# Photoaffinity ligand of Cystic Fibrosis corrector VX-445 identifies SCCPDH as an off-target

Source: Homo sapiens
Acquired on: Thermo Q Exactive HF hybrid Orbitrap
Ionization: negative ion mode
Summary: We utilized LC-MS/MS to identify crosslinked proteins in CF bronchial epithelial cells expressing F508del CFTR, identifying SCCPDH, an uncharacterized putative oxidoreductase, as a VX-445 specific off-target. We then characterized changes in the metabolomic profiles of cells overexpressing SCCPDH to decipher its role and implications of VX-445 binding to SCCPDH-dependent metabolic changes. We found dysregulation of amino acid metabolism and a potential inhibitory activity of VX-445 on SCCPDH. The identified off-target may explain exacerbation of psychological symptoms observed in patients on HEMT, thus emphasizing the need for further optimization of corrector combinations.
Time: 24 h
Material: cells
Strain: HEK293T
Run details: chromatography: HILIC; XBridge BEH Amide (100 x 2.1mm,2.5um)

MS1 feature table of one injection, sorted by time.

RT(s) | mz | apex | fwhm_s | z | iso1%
127 | 400.014 | 3.9e4 | 3 | - | -
127 | 141.867 | 3.1e4 | 4 | - | -
127 | 132.867 | 1.5e5 | 42 | - | -
127 | 189.858 | 5.0e4 | 5 | - | -
127 | 181.050 | 5.8e4 | 11 | - | -
128 | 188.092 | 1.3e5 | 5 | 1 | 8
128 | 135.010 | 3.3e4 | 1 | - | -
128 | 370.995 | 2.2e4 | 9 | - | -
128 | 136.862 | 4.1e4 | 13 | - | -
128 | 303.081 | 4.0e4 | 3 | - | -
128 | 307.096 | 2.4e4 | 3 | - | -
128 | 88.040 | 4.2e4 | 4 | - | -
128 | 332.096 | 4.0e4 | 4 | - | -
128 | 152.116 | 3.1e4 | 5 | - | -
129 | 437.214 | 1.3e5 | 3 | 1 | 22
129 | 80.965 | 3.8e4 | 5 | - | -
129 | 254.080 | 2.7e4 | 3 | - | -
129 | 286.091 | 5.4e4 | 5 | - | -
129 | 445.200 | 3.6e4 | 3 | - | -
129 | 246.095 | 3.2e4 | 4 | - | -
129 | 322.077 | 2.8e4 | 4 | - | -
129 | 204.017 | 2.2e5 | 1 | - | -
129 | 146.082 | 3.6e4 | 4 | - | -
129 | 333.092 | 2.6e4 | 13 | - | -
129 | 459.196 | 2.3e4 | 3 | - | -
129 | 288.107 | 8.5e4 | 5 | - | -
130 | 243.103 | 7.1e4 | 4 | 1 | 15
130 | 135.010 | 7.9e4 | 2 | - | -
130 | 287.111 | 4.4e4 | 4 | - | -
130 | 332.114 | 5.7e4 | 4 | - | -
130 | 331.118 | 3.9e4 | 4 | - | -
131 | 106.040 | 7.1e4 | 1 | - | -
132 | 135.010 | 9.8e4 | 2 | - | -
132 | 300.904 | 2.3e4 | 6 | - | -
132 | 107.012 | 2.3e4 | 18 | - | -
132 | 87.009 | 3.6e4 | 6 | - | -
133 | 135.010 | 1.2e5 | 6 | - | -
133 | 174.024 | 3.7e4 | 10 | - | -
133 | 221.023 | 3.7e4 | 11 | - | -
133 | 106.041 | 1.3e5 | 1 | - | -
133 | 221.026 | 4.8e4 | 9 | - | -
133 | 220.029 | 4.7e4 | 9 | - | -
133 | 98.061 | 2.3e4 | 7 | - | -
134 | 166.050 | 7.0e4 | 18 | - | -
134 | 131.013 | 2.0e5 | 11 | - | -
134 | 176.038 | 1.1e5 | 8 | - | -
134 | 232.012 | 8.5e4 | 8 | - | -
134 | 262.038 | 7.5e4 | 9 | - | -
134 | 245.030 | 2.7e4 | 9 | - | -
134 | 276.019 | 2.6e4 | 8 | - | -
134 | 151.019 | 2.4e4 | 16 | - | -
134 | 248.025 | 2.2e5 | 9 | - | -
134 | 89.005 | 1.0e5 | 16 | - | -
134 | 132.015 | 9.3e4 | 13 | - | -
134 | 263.034 | 5.1e4 | 8 | - | -
134 | 175.020 | 4.0e4 | 9 | - | -
134 | 88.009 | 2.6e4 | 14 | - | -
135 | 219.027 | 9.0e4 | 9 | - | -
135 | 103.040 | 5.6e4 | 14 | - | -
135 | 207.009 | 2.6e4 | 12 | - | -
135 | 164.983 | 2.3e4 | 15 | - | -
135 | 157.015 | 8.8e4 | 11 | - | -
135 | 177.019 | 6.0e4 | 10 | - | -
135 | 201.022 | 4.8e4 | 8 | - | -
135 | 247.023 | 3.8e4 | 8 | - | -
135 | 207.018 | 2.7e4 | 11 | - | -
135 | 216.054 | 2.3e4 | 10 | - | -
135 | 219.030 | 2.2e4 | 10 | - | -
135 | 217.035 | 5.2e4 | 9 | - | -
135 | 176.022 | 4.7e4 | 10 | - | -
135 | 217.050 | 2.9e4 | 10 | - | -
135 | 203.021 | 2.1e5 | 12 | - | -
135 | 103.024 | 3.4e4 | 11 | - | -
135 | 306.045 | 2.4e4 | 7 | - | -
136 | 249.021 | 2.2e5 | 9 | - | -
136 | 133.011 | 1.9e5 | 13 | 1 | 16
136 | 130.016 | 1.5e5 | 12 | - | -
136 | 203.015 | 1.2e5 | 9 | - | -
136 | 233.009 | 1.1e5 | 8 | - | -
136 | 246.026 | 5.0e4 | 9 | - | -
136 | 202.019 | 1.2e5 | 9 | - | -
136 | 133.009 | 4.0e4 | 17 | - | -
136 | 129.020 | 3.8e4 | 11 | - | -
136 | 116.999 | 3.3e4 | 12 | - | -
136 | 218.031 | 1.0e5 | 9 | - | -
136 | 151.022 | 6.5e4 | 11 | - | -
136 | 261.042 | 5.3e4 | 7 | - | -
136 | 87.009 | 4.3e4 | 7 | - | -
136 | 540.331 | 2.6e4 | 22 | - | -
136 | 157.050 | 2.4e4 | 6 | - | -
137 | 573.391 | 1.6e5 | 21 | 1 | 29
137 | 526.166 | 1.3e5 | 8 | - | -
137 | 106.041 | 1.2e5 | 1 | - | -
137 | 247.028 | 7.9e4 | 9 | - | -
137 | 220.027 | 4.1e4 | 11 | - | -
137 | 150.026 | 3.3e4 | 9 | - | -
137 | 527.169 | 3.8e4 | 7 | - | -
138 | 116.043 | 2.4e4 | 12 | - | -
138 | 203.054 | 2.5e4 | 11 | - | -
138 | 106.040 | 1.0e5 | 1 | - | -
138 | 116.035 | 6.7e4 | 5 | - | -
139 | 135.010 | 1.0e5 | 2 | - | -
139 | 220.065 | 2.8e4 | 7 | - | -
139 | 178.018 | 5.0e4 | 17 | - | -
139 | 167.127 | 2.3e4 | 4 | - | -
140 | 124.121 | 5.8e4 | 5 | - | -
140 | 135.010 | 8.5e4 | 4 | - | -
140 | 179.014 | 5.9e4 | 17 | - | -
141 | 230.033 | 4.7e4 | 7 | - | -
141 | 132.012 | 3.2e4 | 17 | - | -
141 | 231.029 | 6.5e4 | 7 | - | -
141 | 136.862 | 2.8e4 | 2 | - | -
141 | 106.041 | 2.1e5 | 1 | - | -
141 | 117.019 | 6.7e4 | 14 | - | -
141 | 83.025 | 2.8e4 | 2 | - | -
141 | 109.040 | 2.5e4 | 11 | - | -
142 | 73.029 | 3.0e4 | 11 | - | -
142 | 136.862 | 2.5e4 | 3 | - | -
143 | 138.987 | 2.3e4 | 17 | - | -
143 | 106.040 | 1.0e5 | 1 | - | -
143 | 203.056 | 2.4e4 | 2 | - | -
144 | 106.041 | 2.0e5 | 1 | - | -
144 | 160.935 | 4.7e4 | 20 | - | -
144 | 160.841 | 3.8e4 | 19 | - | -
144 | 203.056 | 2.6e4 | 4 | - | -
145 | 173.045 | 7.2e4 | 7 | - | -
145 | 162.838 | 3.8e4 | 19 | - | -
145 | 136.862 | 2.5e4 | 4 | - | -
146 | 203.034 | 2.2e5 | 1 | 1 | 16
146 | 202.038 | 1.8e5 | 1 | - | -
146 | 159.027 | 8.2e4 | 1 | - | -
146 | 171.946 | 5.3e4 | 2 | - | -
146 | 158.031 | 3.6e4 | 1 | - | -
146 | 177.038 | 3.3e4 | 1 | - | -
146 | 201.042 | 3.3e4 | 1 | - | -
146 | 236.009 | 3.1e4 | 2 | - | -
146 | 204.034 | 2.6e4 | 1 | - | -
146 | 133.031 | 6.7e4 | 2 | - | -
146 | 237.005 | 5.9e4 | 2 | - | -
146 | 179.033 | 3.3e4 | 2 | - | -
146 | 161.024 | 2.3e4 | 2 | - | -
147 | 114.024 | 1.4e5 | 1 | - | -
147 | 135.026 | 1.0e5 | 1 | - | -
147 | 275.056 | 3.2e4 | 1 | - | -
147 | 274.060 | 2.7e4 | 2 | - | -
147 | 232.048 | 4.9e4 | 4 | - | -
148 | 145.050 | 7.6e4 | 6 | - | -
148 | 455.014 | 4.3e4 | 3 | - | -
148 | 133.050 | 2.3e4 | 3 | - | -
148 | 786.531 | 5.8e4 | 8 | - | -
148 | 233.044 | 9.7e4 | 3 | - | -
148 | 331.002 | 3.1e4 | 2 | - | -
148 | 551.034 | 3.4e4 | 2 | - | -
148 | 468.993 | 2.5e4 | 2 | - | -
149 | 161.026 | 2.3e5 | 8 | - | -
149 | 114.024 | 2.0e5 | 9 | - | -
149 | 192.998 | 8.2e4 | 8 | - | -
149 | 160.029 | 7.0e4 | 3 | - | -
149 | 789.550 | 4.6e4 | 2 | - | -
149 | 423.008 | 4.0e4 | 2 | - | -
149 | 313.052 | 3.1e4 | 2 | - | -
149 | 94.995 | 6.5e4 | 21 | - | -
149 | 448.180 | 6.4e4 | 4 | - | -
149 | 461.006 | 2.9e4 | 2 | - | -
149 | 265.019 | 2.6e4 | 3 | - | -
149 | 142.992 | 2.4e4 | 3 | - | -
149 | 259.001 | 1.0e5 | 3 | - | -
149 | 288.986 | 5.2e4 | 3 | - | -
149 | 188.997 | 4.7e4 | 4 | - | -
149 | 349.013 | 4.1e4 | 2 | - | -
149 | 255.026 | 3.2e4 | 2 | - | -
150 | 205.052 | 3.7e4 | 2 | - | -
150 | 519.027 | 2.7e4 | 3 | - | -
150 | 760.515 | 1.5e5 | 7 | 1 | 49
150 | 351.009 | 5.2e4 | 30 | - | -
150 | 391.001 | 5.1e4 | 7 | - | -
150 | 300.992 | 4.4e4 | 3 | - | -
150 | 565.012 | 2.9e4 | 2 | - | -
150 | 71.014 | 1.8e5 | 8 | - | -
150 | 89.232 | 9.9e4 | 8 | - | -
150 | 447.028 | 4.8e4 | 3 | - | -
150 | 367.003 | 4.0e4 | 2 | - | -
150 | 236.971 | 4.0e4 | 3 | - | -
150 | 212.997 | 3.8e4 | 3 | - | -
150 | 231.967 | 1.4e5 | 9 | - | -
150 | 194.988 | 5.3e4 | 8 | - | -
150 | 451.002 | 3.2e4 | 13 | - | -
151 | 234.976 | 8.3e4 | 12 | - | -
151 | 485.338 | 8.1e4 | 8 | - | -
151 | 433.012 | 5.1e4 | 9 | - | -
151 | 401.005 | 4.6e4 | 12 | - | -
151 | 232.975 | 1.6e5 | 17 | - | -
151 | 88.817 | 1.2e5 | 7 | - | -
151 | 886.555 | 9.3e4 | 8 | - | -
151 | 202.041 | 6.9e4 | 9 | - | -
151 | 325.008 | 6.7e4 | 10 | - | -
151 | 144.959 | 4.6e4 | 14 | - | -
151 | 387.026 | 4.3e4 | 5 | - | -
151 | 135.026 | 2.0e5 | 11 | - | -
151 | 333.018 | 4.4e4 | 7 | - | -
151 | 270.975 | 3.9e4 | 4 | - | -
151 | 187.037 | 1.5e5 | 6 | - | -
151 | 291.007 | 8.4e4 | 36 | - | -
151 | 323.007 | 7.0e4 | 7 | - | -
151 | 188.949 | 6.7e4 | 13 | - | -
151 | 383.015 | 6.0e4 | 7 | - | -
151 | 244.968 | 5.5e4 | 14 | - | -
151 | 481.013 | 5.3e4 | 2 | - | -
151 | 337.029 | 3.5e4 | 2 | - | -
152 | 774.531 | 6.5e4 | 3 | - | -
152 | 221.012 | 1.4e5 | 11 | - | -
152 | 788.546 | 1.1e5 | 9 | 1 | 57
152 | 288.986 | 6.6e4 | 2 | - | -
152 | 305.023 | 5.2e4 | 3 | - | -
152 | 319.002 | 5.0e4 | 10 | - | -
152 | 415.021 | 3.7e4 | 8 | - | -
152 | 128.996 | 3.5e4 | 5 | - | -
152 | 174.059 | 1.2e5 | 4 | - | -
152 | 176.997 | 5.9e4 | 6 | - | -
153 | 229.952 | 1.1e5 | 49 | - | -
153 | 155.951 | 8.5e4 | 7 | - | -
153 | 437.023 | 5.5e4 | 13 | - | -
153 | 385.010 | 3.7e4 | 7 | - | -
153 | 885.552 | 1.5e5 | 9 | - | -
153 | 130.992 | 7.0e4 | 31 | - | -
153 | 180.989 | 5.2e4 | 9 | - | -
153 | 241.973 | 4.7e4 | 2 | - | -
153 | 89.028 | 1.8e5 | 3 | - | -
153 | 89.011 | 7.5e4 | 5 | - | -
153 | 134.030 | 5.5e4 | 11 | - | -
153 | 483.009 | 5.4e4 | 3 | - | -
153 | 218.988 | 5.4e4 | 4 | - | -
153 | 103.003 | 7.6e4 | 4 | - | -
153 | 273.017 | 6.8e4 | 13 | - | -
153 | 303.007 | 3.6e4 | 3 | - | -
154 | 235.926 | 3.7e4 | 1 | - | -
154 | 461.006 | 3.1e4 | 3 | - | -
154 | 186.922 | 2.4e4 | 7 | - | -
154 | 355.020 | 6.5e4 | 24 | - | -
154 | 367.003 | 4.3e4 | 4 | - | -
154 | 283.001 | 3.8e4 | 7 | - | -
154 | 182.987 | 3.2e4 | 3 | - | -
154 | 289.012 | 3.2e4 | 11 | - | -
154 | 285.001 | 2.9e4 | 2 | - | -
154 | 252.088 | 7.7e4 | 6 | - | -
154 | 241.010 | 7.0e4 | 14 | - | -
154 | 368.999 | 4.5e4 | 8 | - | -
154 | 269.006 | 3.0e4 | 1 | - | -
154 | 533.006 | 2.7e4 | 2 | - | -
154 | 226.995 | 6.0e4 | 3 | - | -
154 | 117.019 | 4.0e4 | 4 | - | -
154 | 268.986 | 3.5e4 | 2 | - | -
154 | 537.017 | 3.4e4 | 5 | - | -
154 | 463.022 | 3.1e4 | 9 | - | -
154 | 569.024 | 3.0e4 | 6 | - | -
155 | 187.037 | 6.3e4 | 6 | - | -
155 | 337.029 | 4.3e4 | 5 | - | -
155 | 223.020 | 3.7e4 | 3 | - | -
155 | 174.998 | 3.1e4 | 2 | - | -
155 | 185.003 | 2.5e4 | 4 | - | -
155 | 417.001 | 3.6e4 | 2 | - | -
155 | 579.028 | 3.0e4 | 9 | - | -
155 | 175.061 | 3.5e4 | 4 | - | -
155 | 419.033 | 3.2e4 | 6 | - | -
155 | 365.024 | 2.7e4 | 6 | - | -
155 | 164.996 | 2.6e4 | 3 | - | -
155 | 255.026 | 2.4e4 | 12 | - | -
155 | 529.031 | 3.5e4 | 6 | - | -
155 | 421.012 | 2.7e4 | 4 | - | -
155 | 299.016 | 2.5e4 | 9 | - | -
156 | 187.941 | 6.8e4 | 6 | - | -
156 | 305.023 | 4.2e4 | 16 | - | -
156 | 142.992 | 3.9e4 | 4 | - | -
156 | 335.014 | 3.0e4 | 5 | - | -
156 | 551.033 | 2.5e4 | 9 | - | -
156 | 406.996 | 2.4e4 | 4 | - | -
156 | 155.951 | 7.5e4 | 13 | - | -
156 | 341.004 | 7.3e4 | 37 | - | -
156 | 286.996 | 4.1e4 | 6 | - | -
156 | 547.022 | 3.8e4 | 6 | - | -
156 | 270.976 | 3.4e4 | 3 | - | -
156 | 525.019 | 2.5e4 | 3 | - | -
156 | 252.990 | 2.3e4 | 3 | - | -
156 | 168.066 | 1.4e5 | 7 | - | -
156 | 308.998 | 8.0e4 | 8 | - | -
156 | 323.014 | 7.5e4 | 33 | - | -
156 | 423.008 | 5.4e4 | 8 | - | -
156 | 150.055 | 4.8e4 | 10 | - | -
156 | 154.992 | 4.7e4 | 4 | - | -
156 | 336.993 | 4.4e4 | 6 | - | -
156 | 267.006 | 3.4e4 | 4 | - | -
156 | 353.024 | 2.8e4 | 4 | - | -
156 | 247.000 | 2.8e4 | 18 | - | -
156 | 565.012 | 2.7e4 | 3 | - | -
156 | 254.990 | 2.5e4 | 4 | - | -
156 | 505.011 | 3.9e4 | 6 | - | -
156 | 501.000 | 3.2e4 | 2 | - | -
156 | 331.002 | 2.9e4 | 3 | - | -
156 | 300.992 | 2.9e4 | 23 | - | -
156 | 196.072 | 2.7e4 | 6 | - | -
156 | 169.008 | 2.3e4 | 4 | - | -
157 | 888.571 | 5.6e4 | 7 | - | -
157 | 465.018 | 4.7e4 | 8 | - | -
157 | 431.016 | 4.2e4 | 6 | - | -
157 | 445.012 | 3.4e4 | 2 | - | -
157 | 413.025 | 3.3e4 | 9 | - | -
157 | 447.028 | 3.2e4 | 18 | - | -
157 | 214.993 | 3.9e4 | 7 | - | -
157 | 473.005 | 3.4e4 | 5 | - | -
157 | 513.019 | 3.2e4 | 18 | - | -
157 | 443.016 | 2.4e4 | 8 | - | -
157 | 478.997 | 2.2e4 | 3 | - | -
157 | 80.917 | 9.0e4 | 11 | - | -
157 | 471.009 | 2.9e4 | 6 | - | -
157 | 208.984 | 2.8e4 | 2 | - | -
157 | 217.012 | 2.7e4 | 3 | - | -
158 | 223.008 | 3.3e4 | 2 | - | -
158 | 449.023 | 3.2e4 | 3 | - | -
158 | 204.791 | 2.4e4 | 3 | - | -
158 | 493.013 | 2.3e4 | 2 | - | -
158 | 78.919 | 7.4e4 | 10 | - | -
158 | 519.027 | 3.2e4 | 15 | - | -
158 | 466.997 | 2.9e4 | 4 | - | -
158 | 417.017 | 2.7e4 | 7 | - | -
158 | 262.995 | 2.7e4 | 18 | - | -
158 | 411.009 | 2.7e4 | 11 | - | -
158 | 230.988 | 2.6e4 | 3 | - | -
158 | 363.009 | 2.4e4 | 3 | - | -
158 | 322.994 | 2.2e4 | 7 | - | -
158 | 887.568 | 8.5e4 | 10 | - | -
158 | 99.926 | 7.7e4 | 29 | - | -
158 | 515.015 | 3.6e4 | 8 | - | -
158 | 189.040 | 3.2e4 | 5 | - | -
158 | 467.014 | 3.1e4 | 4 | - | -
158 | 595.023 | 2.6e4 | 6 | - | -
158 | 503.015 | 2.6e4 | 2 | - | -
158 | 475.022 | 2.3e4 | 17 | - | -
158 | 419.016 | 2.3e4 | 2 | - | -
158 | 235.000 | 2.6e4 | 9 | - | -
158 | 533.006 | 2.4e4 | 13 | - | -
159 | 118.992 | 2.6e4 | 7 | - | -
159 | 449.007 | 3.4e4 | 21 | - | -
159 | 435.008 | 3.1e4 | 6 | - | -
159 | 269.006 | 2.7e4 | 3 | - | -
159 | 175.013 | 2.3e4 | 5 | - | -
159 | 399.010 | 3.6e4 | 21 | - | -
159 | 440.999 | 2.6e4 | 11 | - | -
159 | 111.008 | 1.1e5 | 3 | - | -
159 | 187.048 | 7.9e4 | 3 | - | -
159 | 287.012 | 2.3e4 | 16 | - | -
160 | 85.029 | 1.4e5 | 2 | - | -
160 | 861.552 | 1.3e5 | 11 | 1 | 59
160 | 274.996 | 2.6e4 | 11 | - | -
160 | 374.990 | 2.5e4 | 3 | - | -
160 | 180.812 | 2.5e4 | 5 | - | -
160 | 405.017 | 6.6e4 | 26 | - | -
160 | 256.985 | 2.8e4 | 7 | - | -
160 | 559.041 | 2.8e4 | 3 | - | -
160 | 130.022 | 2.7e4 | 3 | - | -
160 | 463.003 | 2.7e4 | 6 | - | -
160 | 447.009 | 2.6e4 | 7 | - | -
160 | 174.998 | 2.7e4 | 5 | - | -
160 | 493.013 | 2.5e4 | 6 | - | -
160 | 435.028 | 2.3e4 | 3 | - | -
160 | 557.025 | 2.2e4 | 3 | - | -
160 | 559.022 | 2.2e4 | 20 | - | -
160 | 224.763 | 5.6e4 | 10 | - | -
160 | 331.002 | 2.6e4 | 19 | - | -
160 | 138.019 | 2.4e4 | 13 | - | -
160 | 563.033 | 2.3e4 | 8 | - | -
160 | 281.006 | 2.2e4 | 15 | - | -
161 | 222.765 | 6.7e4 | 9 | - | -
161 | 83.025 | 2.7e4 | 2 | - | -
161 | 268.986 | 2.6e4 | 20 | - | -
161 | 384.994 | 2.6e4 | 19 | - | -
161 | 543.010 | 2.3e4 | 4 | - | -
161 | 109.040 | 2.2e4 | 7 | - | -
161 | 265.011 | 2.7e4 | 11 | - | -
161 | 264.991 | 2.5e4 | 8 | - | -
161 | 657.021 | 2.5e4 | 4 | - | -
161 | 187.048 | 6.4e4 | 1 | - | -
161 | 501.036 | 2.9e4 | 18 | - | -
161 | 207.005 | 2.6e4 | 7 | - | -
161 | 533.042 | 2.2e4 | 5 | - | -
161 | 403.021 | 2.8e4 | 8 | - | -
161 | 577.032 | 2.6e4 | 10 | - | -
162 | 111.008 | 8.0e4 | 2 | - | -
162 | 497.025 | 3.3e4 | 21 | - | -
162 | 162.048 | 2.4e4 | 5 | - | -
162 | 358.995 | 4.5e4 | 4 | - | -
162 | 495.009 | 2.6e4 | 12 | - | -
162 | 889.583 | 4.4e4 | 9 | - | -
162 | 369.035 | 2.8e4 | 12 | - | -
162 | 395.015 | 2.6e4 | 14 | - | -
162 | 267.006 | 2.5e4 | 14 | - | -
163 | 128.996 | 3.3e4 | 8 | - | -
163 | 202.993 | 3.1e4 | 12 | - | -
163 | 220.767 | 2.9e4 | 9 | - | -
163 | 499.004 | 2.6e4 | 15 | - | -
163 | 429.018 | 2.3e4 | 3 | - | -
